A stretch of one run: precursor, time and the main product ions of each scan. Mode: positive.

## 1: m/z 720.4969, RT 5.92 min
[149.133, 1]|[184.073, 3]|[185.078, 1]|[238.252, 1]|[251.235, 1]|[336.231, 14]|[354.276, 1]|[357.237, 3]|[364.259, 1]|[385.272, 35]|[508.273, 2]|[579.471, 9]|[702.490, 1]|[720.492, 100]

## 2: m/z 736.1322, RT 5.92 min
[184.073, 100]|[185.076, 17]|[186.081, 8]|[482.358, 4]|[551.478, 7]|[595.469, 6]|[595.497, 10]|[734.188, 3]

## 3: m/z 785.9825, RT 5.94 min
[125.001, 7]|[184.074, 100]|[185.076, 38]|[186.077, 32]|[600.512, 7]|[601.509, 5]|[603.464, 6]|[603.530, 4]|[626.516, 10]|[644.540, 6]|[645.474, 7]|[645.498, 9]|[727.451, 31]|[767.528, 26]|[768.560, 6]|[780.552, 12]

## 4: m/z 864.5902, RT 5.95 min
[184.073, 21]|[540.534, 3]|[806.565, 100]|[864.590, 84]

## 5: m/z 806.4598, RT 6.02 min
[86.099, 5]|[125.001, 12]|[166.064, 3]|[184.074, 100]|[184.859, 9]|[184.966, 6]|[185.065, 9]|[185.169, 6]|[478.327, 4]|[496.339, 9]|[550.328, 5]|[568.338, 2]|[623.500, 4]|[803.993, 27]

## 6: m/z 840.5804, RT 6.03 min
[184.074, 12]|[580.535, 2]|[653.530, 1]|[653.555, 1]|[654.559, 3]|[655.551, 18]|[699.523, 1]|[699.562, 1]|[757.557, 1]|[782.538, 1]|[782.572, 2]|[806.543, 1]|[806.585, 1]|[807.572, 1]|[837.878, 1]|[837.955, 1]|[840.579, 100]

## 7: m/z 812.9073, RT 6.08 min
[184.073, 6]|[186.078, 4]|[341.307, 11]|[361.277, 2]|[627.533, 100]

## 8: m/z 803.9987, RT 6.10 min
[184.074, 82]|[185.076, 6]|[782.568, 69]|[783.568, 100]|[784.569, 50]|[785.587, 6]

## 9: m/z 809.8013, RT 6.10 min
[125.000, 4]|[184.074, 100]|[185.076, 46]|[186.078, 32]|[187.081, 4]|[806.992, 9]

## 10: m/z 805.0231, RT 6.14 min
[125.001, 6]|[184.073, 100]|[185.070, 6]|[621.487, 18]|[622.491, 8]|[624.516, 9]|[717.593, 6]|[745.466, 9]|[745.490, 8]|[746.484, 15]|[758.552, 13]|[782.576, 10]|[783.581, 19]|[784.564, 24]|[785.564, 16]|[785.595, 8]|[786.566, 5]|[805.017, 23]

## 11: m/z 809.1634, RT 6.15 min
[125.000, 4]|[184.073, 100]|[185.076, 32]|[186.078, 18]|[806.994, 5]

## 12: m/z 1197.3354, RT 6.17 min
[184.072, 6]|[782.564, 40]|[783.570, 6]|[806.561, 100]|[807.567, 11]|[828.539, 2]|[1197.325, 5]

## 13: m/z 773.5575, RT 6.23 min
[290.285, 2]|[385.273, 90]|[386.277, 100]|[388.261, 56]|[389.265, 46]|[508.286, 4]|[509.286, 8]|[623.509, 4]|[624.510, 4]|[631.502, 5]|[632.511, 58]|[755.521, 9]|[764.510, 2]|[764.536, 3]|[765.521, 4]

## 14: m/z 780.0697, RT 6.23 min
[125.001, 3]|[184.073, 100]|[185.076, 14]|[186.077, 3]|[575.503, 2]|[597.483, 9]|[624.500, 3]|[625.505, 4]|[721.466, 7]|[721.492, 4]|[758.567, 68]|[759.572, 99]|[760.573, 45]|[761.570, 6]|[778.551, 3]|[780.064, 2]

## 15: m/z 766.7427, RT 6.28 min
[184.074, 8]|[623.501, 12]|[624.505, 17]|[625.507, 100]|[758.566, 8]

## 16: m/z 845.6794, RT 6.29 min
[184.074, 11]|[628.536, 4]|[758.564, 100]

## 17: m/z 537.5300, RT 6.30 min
[250.252, 4]|[251.255, 5]|[262.253, 40]|[263.256, 51]|[280.263, 6]|[281.266, 6]|[489.488, 4]|[501.487, 11]|[519.497, 100]

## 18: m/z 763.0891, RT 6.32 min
[124.999, 6]|[184.074, 100]|[185.077, 32]|[186.077, 32]|[187.084, 8]|[577.513, 5]|[578.524, 4]|[600.533, 7]|[600.562, 9]|[601.550, 7]|[601.575, 8]|[621.487, 17]|[622.485, 30]|[622.510, 7]|[623.492, 7]|[623.514, 4]|[720.485, 7]|[761.578, 6]

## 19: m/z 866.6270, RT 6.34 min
[184.073, 14]|[681.579, 1]|[808.581, 41]|[866.623, 100]

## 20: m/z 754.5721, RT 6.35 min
[125.000, 1]|[184.073, 22]|[313.274, 1]|[599.499, 12]|[613.512, 4]|[752.165, 1]|[754.568, 100]

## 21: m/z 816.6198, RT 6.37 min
[184.073, 100]|[550.328, 4]|[631.562, 19]|[675.531, 17]|[758.567, 65]|[808.583, 12]|[813.984, 3]

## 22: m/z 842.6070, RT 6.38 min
[184.073, 16]|[599.503, 1]|[600.504, 3]|[655.557, 1]|[656.564, 1]|[657.570, 5]|[701.538, 1]|[741.523, 6]|[758.562, 1]|[759.567, 6]|[784.581, 19]|[839.941, 1]|[842.611, 100]

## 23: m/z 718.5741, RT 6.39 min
[184.073, 12]|[575.498, 11]|[576.504, 15]|[577.507, 100]

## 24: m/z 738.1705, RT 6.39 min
[184.075, 100]|[185.078, 33]|[186.081, 15]|[313.278, 3]|[575.497, 13]|[576.483, 18]|[597.481, 50]|[599.500, 40]|[600.500, 19]|[601.511, 12]|[623.500, 5]|[695.439, 7]|[695.476, 8]|[716.524, 13]|[717.530, 12]|[717.552, 3]|[718.517, 15]|[736.233, 5]

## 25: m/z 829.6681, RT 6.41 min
[184.073, 21]|[599.505, 1]|[600.507, 2]|[601.513, 6]|[628.532, 1]|[629.552, 2]|[630.542, 3]|[644.539, 1]|[644.573, 3]|[742.533, 4]|[746.570, 2]|[769.550, 2]|[770.467, 2]|[784.579, 2]|[786.441, 1]|[808.590, 1]|[827.022, 1]|[829.674, 100]

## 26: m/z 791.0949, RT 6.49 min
[184.073, 33]|[185.077, 3]|[605.549, 12]|[606.553, 22]|[649.515, 41]|[650.520, 100]

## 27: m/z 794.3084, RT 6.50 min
[86.098, 3]|[125.000, 7]|[184.073, 100]|[185.076, 45]|[186.077, 20]|[792.058, 12]

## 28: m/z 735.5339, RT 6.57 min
[86.098, 4]|[125.000, 11]|[166.063, 2]|[184.073, 100]|[184.856, 3]|[184.961, 6]|[185.075, 40]|[478.327, 2]|[479.331, 3]|[496.337, 4]|[497.341, 5]|[552.505, 3]|[733.225, 15]

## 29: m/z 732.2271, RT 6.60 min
[125.001, 3]|[184.072, 100]|[185.076, 10]|[185.088, 2]|[590.519, 3]|[591.530, 13]|[714.591, 3]|[730.275, 3]

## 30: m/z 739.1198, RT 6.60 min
[124.999, 9]|[127.006, 4]|[184.073, 100]|[185.078, 52]|[186.078, 60]|[187.080, 17]|[188.084, 5]|[359.282, 4]|[360.254, 8]|[362.271, 4]|[481.349, 4]|[597.483, 3]|[597.507, 3]|[598.479, 8]|[598.516, 13]|[726.521, 5]|[734.551, 11]|[736.214, 4]

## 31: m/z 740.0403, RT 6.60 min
[184.071, 2]|[313.273, 8]|[597.615, 2]|[599.500, 100]

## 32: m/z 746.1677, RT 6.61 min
[125.000, 3]|[184.073, 100]|[185.076, 16]|[186.078, 5]|[604.531, 3]|[605.534, 6]|[697.468, 4]|[734.560, 12]|[735.565, 10]|[735.592, 4]

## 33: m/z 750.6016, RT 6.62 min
[364.261, 8]|[365.264, 7]|[366.266, 4]|[385.273, 8]|[386.277, 17]|[387.283, 20]|[609.521, 100]

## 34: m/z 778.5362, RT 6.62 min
[184.073, 3]|[609.521, 17]|[637.516, 81]|[778.545, 100]

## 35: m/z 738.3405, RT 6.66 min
[184.072, 100]|[185.076, 46]|[186.078, 43]|[187.081, 11]|[583.506, 5]|[597.500, 15]|[724.526, 5]|[734.566, 7]

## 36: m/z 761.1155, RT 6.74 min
[86.098, 3]|[125.001, 7]|[184.074, 100]|[185.076, 18]|[758.156, 2]|[759.152, 6]

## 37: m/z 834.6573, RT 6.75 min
[86.099, 5]|[125.001, 12]|[166.063, 3]|[184.073, 100]|[184.858, 6]|[184.965, 5]|[185.066, 5]|[185.169, 5]|[506.359, 3]|[524.370, 8]|[550.328, 4]|[651.531, 3]|[831.936, 25]

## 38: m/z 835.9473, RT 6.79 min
[86.098, 3]|[125.000, 7]|[184.073, 100]|[185.076, 24]|[832.933, 6]

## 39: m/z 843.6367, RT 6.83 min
[184.073, 30]|[658.575, 9]|[658.600, 4]|[744.547, 3]|[760.584, 82]|[810.594, 5]|[825.598, 2]|[834.597, 91]|[835.601, 100]|[836.606, 27]|[843.630, 30]

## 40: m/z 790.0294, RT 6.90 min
[124.999, 4]|[184.073, 100]|[185.076, 35]|[186.077, 29]|[187.078, 4]|[592.574, 3]|[605.554, 6]|[610.577, 17]|[628.583, 43]|[649.518, 10]|[768.535, 3]|[787.090, 3]

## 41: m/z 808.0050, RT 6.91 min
[125.000, 2]|[184.073, 100]|[185.076, 14]|[628.571, 3]|[651.534, 14]|[652.542, 12]|[749.520, 5]|[786.604, 33]|[787.601, 53]|[788.599, 17]|[788.631, 5]|[790.634, 6]|[792.562, 4]

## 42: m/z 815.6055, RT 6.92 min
[184.073, 100]|[185.077, 28]|[186.078, 22]|[187.081, 6]|[630.551, 19]|[674.523, 34]|[772.486, 19]|[786.604, 6]

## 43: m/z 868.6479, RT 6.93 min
[184.074, 11]|[627.544, 3]|[628.538, 11]|[683.601, 4]|[768.558, 2]|[769.563, 11]|[808.514, 2]|[810.599, 100]|[868.651, 29]

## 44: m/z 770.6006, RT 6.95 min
[184.074, 3]|[341.306, 8]|[342.310, 10]|[343.312, 6]|[627.534, 18]|[628.537, 26]|[629.539, 100]

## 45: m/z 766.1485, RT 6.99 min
[124.999, 5]|[184.073, 91]|[185.076, 15]|[341.297, 5]|[603.543, 12]|[604.540, 4]|[623.525, 4]|[624.502, 4]|[625.520, 100]|[627.530, 8]|[628.527, 5]|[628.554, 4]|[745.558, 7]|[746.544, 2]

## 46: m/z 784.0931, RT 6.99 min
[184.072, 100]|[185.075, 7]|[628.535, 13]|[629.538, 12]|[642.558, 3]|[766.610, 3]

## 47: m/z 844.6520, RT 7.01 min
[184.072, 12]|[659.600, 6]|[786.597, 100]|[844.644, 32]

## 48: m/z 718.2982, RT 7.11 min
[184.073, 100]|[478.334, 3]|[577.518, 47]|[716.322, 3]

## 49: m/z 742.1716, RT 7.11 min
[146.981, 6]|[184.072, 11]|[313.284, 4]|[341.285, 5]|[537.516, 4]|[537.531, 18]|[599.517, 7]|[600.537, 12]|[601.520, 74]|[627.528, 16]|[627.547, 10]|[683.497, 100]|[725.494, 4]|[740.181, 3]

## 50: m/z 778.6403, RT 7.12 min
[184.074, 5]|[294.316, 4]|[295.319, 5]|[307.299, 4]|[308.303, 4]|[385.274, 58]|[386.277, 100]|[387.280, 73]|[392.292, 39]|[393.296, 55]|[394.299, 30]|[509.282, 8]|[510.288, 7]|[635.534, 5]|[636.538, 8]|[637.547, 73]|[720.588, 14]|[760.555, 10]

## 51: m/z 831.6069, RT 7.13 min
[184.073, 100]|[185.077, 20]|[186.077, 8]|[198.089, 3]|[204.041, 4]|[603.527, 10]|[744.569, 25]|[744.600, 15]|[813.522, 4]

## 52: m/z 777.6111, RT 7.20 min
[131.086, 2]|[294.316, 7]|[295.320, 6]|[307.301, 7]|[308.304, 6]|[385.273, 89]|[386.277, 100]|[392.292, 73]|[393.296, 67]|[466.327, 3]|[467.333, 3]|[508.281, 9]|[509.285, 13]|[635.538, 6]|[636.541, 71]|[759.550, 14]|[775.077, 5]

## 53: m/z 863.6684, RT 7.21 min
[184.074, 100]|[185.078, 10]|[385.272, 21]|[392.293, 12]|[635.540, 8]|[762.597, 8]|[776.553, 82]

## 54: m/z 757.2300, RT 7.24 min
[184.073, 51]|[264.269, 23]|[362.274, 16]|[363.282, 25]|[394.310, 17]|[395.294, 14]|[395.315, 9]|[396.300, 11]|[487.280, 9]|[559.559, 13]|[576.588, 17]|[577.562, 32]|[577.592, 13]|[614.545, 35]|[615.560, 38]|[616.560, 70]|[738.615, 28]|[739.628, 100]

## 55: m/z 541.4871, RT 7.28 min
[285.244, 56]|[313.279, 40]|[313.302, 7]|[523.472, 100]|[541.484, 2]

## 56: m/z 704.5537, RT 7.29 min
[184.073, 15]|[185.077, 2]|[340.291, 2]|[341.300, 2]|[563.537, 76]|[704.560, 100]

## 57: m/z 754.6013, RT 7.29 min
[203.179, 5]|[204.184, 3]|[294.317, 4]|[295.320, 6]|[308.304, 4]|[361.274, 51]|[362.277, 87]|[363.280, 59]|[392.292, 41]|[393.296, 61]|[394.299, 40]|[485.283, 8]|[486.285, 8]|[611.538, 6]|[612.540, 8]|[613.547, 100]|[736.551, 11]|[752.154, 4]

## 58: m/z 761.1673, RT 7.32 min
[125.002, 2]|[184.074, 100]|[185.076, 13]|[186.078, 3]|[619.554, 4]|[620.553, 2]|[742.622, 2]|[759.164, 2]

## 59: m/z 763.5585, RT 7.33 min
[86.099, 2]|[125.000, 7]|[184.073, 100]|[185.076, 36]|[761.168, 10]

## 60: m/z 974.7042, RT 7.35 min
[262.256, 8]|[352.159, 4]|[353.034, 5]|[602.585, 7]|[614.588, 32]|[630.637, 3]|[631.635, 5]|[632.595, 51]|[650.608, 7]|[776.673, 4]|[788.602, 7]|[788.643, 3]|[794.626, 7]|[794.653, 22]|[812.669, 8]|[956.705, 90]|[957.570, 5]|[974.712, 100]

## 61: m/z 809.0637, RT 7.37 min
[184.073, 100]|[185.077, 15]|[186.079, 6]|[198.089, 24]|[199.090, 7]|[262.253, 21]|[264.268, 8]|[624.497, 7]|[625.563, 16]|[628.600, 38]|[667.559, 27]|[668.569, 25]|[748.563, 6]|[749.554, 23]|[788.613, 25]|[789.604, 21]|[790.650, 79]|[791.656, 15]

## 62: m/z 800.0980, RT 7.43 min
[125.000, 3]|[184.073, 100]|[185.075, 3]|[504.359, 3]|[605.542, 2]|[627.529, 5]|[627.543, 3]|[628.534, 3]|[658.575, 10]|[659.577, 3]|[751.515, 4]|[751.544, 2]|[752.537, 3]|[782.637, 3]|[788.612, 40]|[789.614, 38]|[790.616, 6]|[800.096, 17]

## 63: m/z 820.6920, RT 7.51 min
[184.074, 100]|[639.610, 5]|[640.611, 17]|[656.618, 4]|[657.620, 10]|[658.624, 34]|[679.563, 53]|[762.598, 71]|[817.998, 4]

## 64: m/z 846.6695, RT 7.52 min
[184.074, 12]|[661.610, 4]|[684.640, 3]|[788.614, 100]|[846.660, 25]

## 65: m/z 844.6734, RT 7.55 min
[184.073, 12]|[197.084, 3]|[282.280, 4]|[646.614, 7]|[659.594, 10]|[664.620, 33]|[682.628, 70]|[786.592, 100]|[809.604, 3]|[809.666, 6]

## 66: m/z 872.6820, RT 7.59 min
[184.074, 12]|[687.628, 3]|[731.594, 3]|[814.628, 100]|[872.679, 29]

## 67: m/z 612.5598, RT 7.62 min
[264.270, 4]|[282.281, 6]|[300.290, 3]|[313.274, 9]|[314.278, 12]|[315.281, 7]|[318.298, 2]|[337.276, 5]|[338.277, 8]|[339.283, 8]|[575.503, 3]|[576.574, 5]|[577.509, 100]|[594.583, 37]|[595.523, 4]

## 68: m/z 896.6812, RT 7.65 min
[184.072, 9]|[711.623, 11]|[838.630, 100]|[896.668, 40]

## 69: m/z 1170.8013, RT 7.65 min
[184.072, 5]|[618.594, 3]|[666.635, 28]|[684.650, 69]|[780.577, 8]|[838.626, 5]|[846.686, 8]|[846.707, 7]|[1008.741, 19]|[1135.775, 6]|[1135.808, 5]|[1153.772, 3]|[1170.799, 100]

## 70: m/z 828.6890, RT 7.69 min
[184.074, 40]|[185.078, 7]|[186.082, 3]|[197.079, 3]|[264.268, 5]|[282.282, 4]|[629.607, 4]|[630.609, 17]|[645.479, 6]|[647.614, 3]|[648.624, 47]|[666.637, 100]|[768.519, 27]|[769.477, 6]|[769.580, 3]|[770.620, 3]|[793.674, 5]|[810.666, 46]

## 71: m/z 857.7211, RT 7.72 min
[184.074, 28]|[799.663, 100]|[849.555, 3]

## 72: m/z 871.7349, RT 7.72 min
[184.072, 19]|[813.679, 100]|[871.734, 15]

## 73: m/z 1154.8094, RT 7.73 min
[264.266, 4]|[630.615, 5]|[631.621, 7]|[632.626, 11]|[633.630, 12]|[648.623, 13]|[649.633, 32]|[650.636, 52]|[651.666, 5]|[667.641, 3]|[668.650, 97]|[812.674, 3]|[974.735, 17]|[992.723, 3]|[992.757, 13]|[1119.786, 23]|[1136.786, 100]|[1137.801, 23]

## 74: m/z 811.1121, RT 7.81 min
[184.074, 33]|[262.254, 4]|[264.269, 35]|[265.272, 4]|[612.608, 15]|[613.609, 7]|[627.587, 11]|[630.613, 51]|[631.620, 22]|[648.627, 6]|[649.625, 4]|[669.581, 8]|[670.584, 10]|[751.577, 17]|[752.581, 6]|[787.665, 4]|[792.671, 100]|[793.671, 63]

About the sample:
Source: Mus musculus
Health: control
Material: kidney
Enos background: +/+
Genotype: db/m
Title: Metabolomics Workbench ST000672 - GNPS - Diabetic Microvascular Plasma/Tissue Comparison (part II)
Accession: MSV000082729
